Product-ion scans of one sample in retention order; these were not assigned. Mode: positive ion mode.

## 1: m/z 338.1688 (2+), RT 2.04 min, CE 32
<peak_mz>70.0287 72.0808 84.0445 84.0808 101.0716 102.0549 129.0674 129.1022 130.0868 130.1059 139.0515 145.0604 147.1128 157.0967 181.0604 182.0448 199.0723 209.0571 226.1194 227.0662 239.1501 240.1342 257.1611 258.1451 259.1468 273.6500 275.1718 284.0879 320.6504 355.1603 356.1640 374.2362 383.1586 414.2313 431.2608 546.2827</peak_mz>
<abundance>115 746 930 399 220 306 66 755 353 55 61 58 590 94 223 74 59 53 111 133 106 198 237 999 107 74 219 127 101 661 89 98 91 80 220 67</abundance>

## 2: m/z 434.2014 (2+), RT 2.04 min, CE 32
<peak_mz>74.0598 84.0445 84.0806 102.0550 110.0713 120.0655 129.0665 129.1023 139.0858 156.0764 195.1154 220.1205 221.1040 222.1247 239.1146 240.1359 249.0995 257.1244 272.1243 337.1518 350.1498 352.1635 355.1570 360.6726 361.1768 374.6716 375.1693 383.6762 384.1726 403.1976 425.1982 425.6894 426.1990 434.2018 611.2725 628.2722</peak_mz>
<abundance>46 140 194 38 563 77 35 550 29 45 43 31 83 68 115 148 38 85 36 42 36 66 71 120 39 79 44 77 34 32 159 154 33 999 31 42</abundance>

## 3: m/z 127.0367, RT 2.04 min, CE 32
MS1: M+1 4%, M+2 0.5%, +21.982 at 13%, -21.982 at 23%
<peak_mz>69.0340 81.0339 82.0649 84.0808 99.0434 109.0284 127.0365</peak_mz>
<abundance>83 152 267 229 94 251 999</abundance>

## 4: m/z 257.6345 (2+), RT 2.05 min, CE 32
<peak_mz>56.0497 60.0558 70.0653 72.0809 84.0444 86.0967 102.0551 104.1072 112.0871 115.0871 130.0503 138.0917 140.0828 148.0608 155.1178 157.1082 158.1170 170.9140 175.1196 182.9136 183.0759 183.1130 184.1128 185.1028 193.1137 211.1077 212.1271 227.1047 239.1499 286.1508 287.1454 304.1611 339.2121 367.2089 368.2136 385.2140</peak_mz>
<abundance>75 35 336 392 706 51 318 117 229 118 219 100 34 62 82 168 89 54 61 35 36 999 141 59 55 82 97 47 65 546 66 267 100 429 65 78</abundance>

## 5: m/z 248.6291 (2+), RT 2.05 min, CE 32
<peak_mz>70.0653 72.0810 84.0444 85.0289 86.0966 98.9757 102.0556 112.0869 115.0866 130.0507 136.0767 138.0919 143.0020 146.0273 155.1199 157.1084 158.9747 161.0147 176.9861 179.0238 183.1130 184.1147 193.1140 193.9876 203.0036 203.0485 227.1020 230.1384 234.9544 239.1508 268.1429 269.1266 286.1514 287.1539 367.2100 385.2218</peak_mz>
<abundance>310 481 703 78 51 52 69 200 70 147 73 102 67 64 72 260 76 70 81 79 999 91 73 50 61 380 113 87 60 82 70 53 766 86 110 98</abundance>

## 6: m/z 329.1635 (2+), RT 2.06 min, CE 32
<peak_mz>72.0810 84.0445 84.0807 98.9849 101.0711 102.0554 110.0722 129.0665 129.1022 130.0502 130.0836 147.0495 147.0766 147.1138 155.0818 168.9911 181.0623 182.1288 183.0771 196.9890 200.1041 218.1152 225.0197 226.1190 227.0647 240.1349 242.9310 243.0293 257.1635 258.1449 275.1749 311.1342 315.0511 337.1514 355.1643 431.2589</peak_mz>
<abundance>171 321 89 35 204 156 38 31 176 581 88 39 999 100 300 33 28 34 175 20 36 62 34 20 35 43 28 28 26 186 34 43 37 47 113 23</abundance>

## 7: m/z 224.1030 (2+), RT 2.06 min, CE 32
<peak_mz>208.0333 210.0115 226.0436 227.0412 228.0222</peak_mz>
<abundance>78 29 999 84 88</abundance>

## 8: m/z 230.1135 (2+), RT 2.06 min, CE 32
<peak_mz>56.0499 58.0656 70.0657 74.0601 75.0638 82.0652 84.0443 85.0481 86.0965 102.0552 110.0584 110.0728 112.0872 116.0713 128.0709 156.5868 157.0889 165.5925 166.0606 175.1191 196.0609 212.1031 213.0879 221.1084 226.1008 235.1268 243.1110 244.1133 251.1504 252.1545 269.1270 286.1495 304.1609 330.1804 339.1880 357.1989</peak_mz>
<abundance>211 104 217 575 93 347 882 80 118 118 959 259 120 187 403 999 152 277 145 602 229 185 78 123 101 91 155 145 197 345 110 458 341 132 90 150</abundance>

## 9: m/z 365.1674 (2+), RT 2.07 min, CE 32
<peak_mz>70.0291 70.0652 84.0807 85.0288 87.0553 88.0395 98.0238 112.0875 112.1126 116.0705 129.1381 142.0620 167.0461 184.0727 185.0838 195.0425 195.0788 196.0613 212.0648 255.1094 272.1323 291.1074 318.6232 327.1396 327.6280 339.6295 348.1444 348.6382 356.6568 357.1517 386.2092 501.2433 581.2125 598.2387 615.2611 616.2587</peak_mz>
<abundance>86 999 46 134 450 253 108 62 45 655 41 45 72 107 146 42 50 57 65 79 57 68 43 45 57 50 152 87 67 43 127 200 88 70 99 58</abundance>

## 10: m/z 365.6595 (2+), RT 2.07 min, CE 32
<peak_mz>70.0287 70.0653 85.0286 87.0554 88.0394 98.0236 104.1070 112.0873 116.0707 129.1393 138.0555 167.0458 184.0720 185.0850 195.0399 195.0792 196.0600 212.0673 255.1107 272.1333 291.1106 307.0559 319.1169 327.6320 339.6312 348.1419 348.6346 349.1356 356.6563 386.2143 501.2378 539.1828 581.2059 598.2264 615.2581 616.2582</peak_mz>
<abundance>106 999 121 417 252 108 58 70 633 37 65 47 72 101 51 43 57 60 49 65 51 51 89 42 57 110 125 45 44 103 184 38 57 49 74 59</abundance>

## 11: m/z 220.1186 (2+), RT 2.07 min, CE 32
<peak_mz>53.9343 56.0498 58.0654 84.0446 85.0284 86.0316 86.0957 87.0331 110.0713 116.9469 133.0385 161.0136 161.0709 166.0609 169.1338 179.0244 201.9552 223.1556 225.0991 234.1248 243.1097 249.1352 251.1491 356.1957 360.0189</peak_mz>
<abundance>71 576 133 624 344 130 237 163 999 91 113 116 195 319 142 155 255 106 264 169 428 238 387 141 82</abundance>

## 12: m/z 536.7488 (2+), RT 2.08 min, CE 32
<peak_mz>84.0438 110.0716 121.0279 126.0549 138.0564 144.0655 144.2031 175.1199 186.0757 197.0444 248.1535 274.0936 423.7175 424.2211 476.2271 476.7237 492.2273 528.2473 536.7485 577.7570 578.2711 658.7944 659.3051</peak_mz>
<abundance>35 98 62 45 64 66 29 31 50 38 28 86 105 50 42 39 74 36 999 71 59 107 47</abundance>

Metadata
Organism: Homo sapiens
MS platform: Thermo Q Exactive HF-X Orbitrap
Study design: Pilot study testing the feasibility of untargeted metabolomics on human seminal plasma from a cohort on environmental effects on sperm and development. Samples are grouped by semen quality and live birth outcome, alongside NIST plasma reference material and pooled QC samples.
Run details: birth outcome: Not-live birth; material: seminal plasma; clinical group: normal semen quality; chromatography: Reversed phase; Acquity UPLC HSS T3 C18 (100 x 2.1mm, 1.8um)
Project: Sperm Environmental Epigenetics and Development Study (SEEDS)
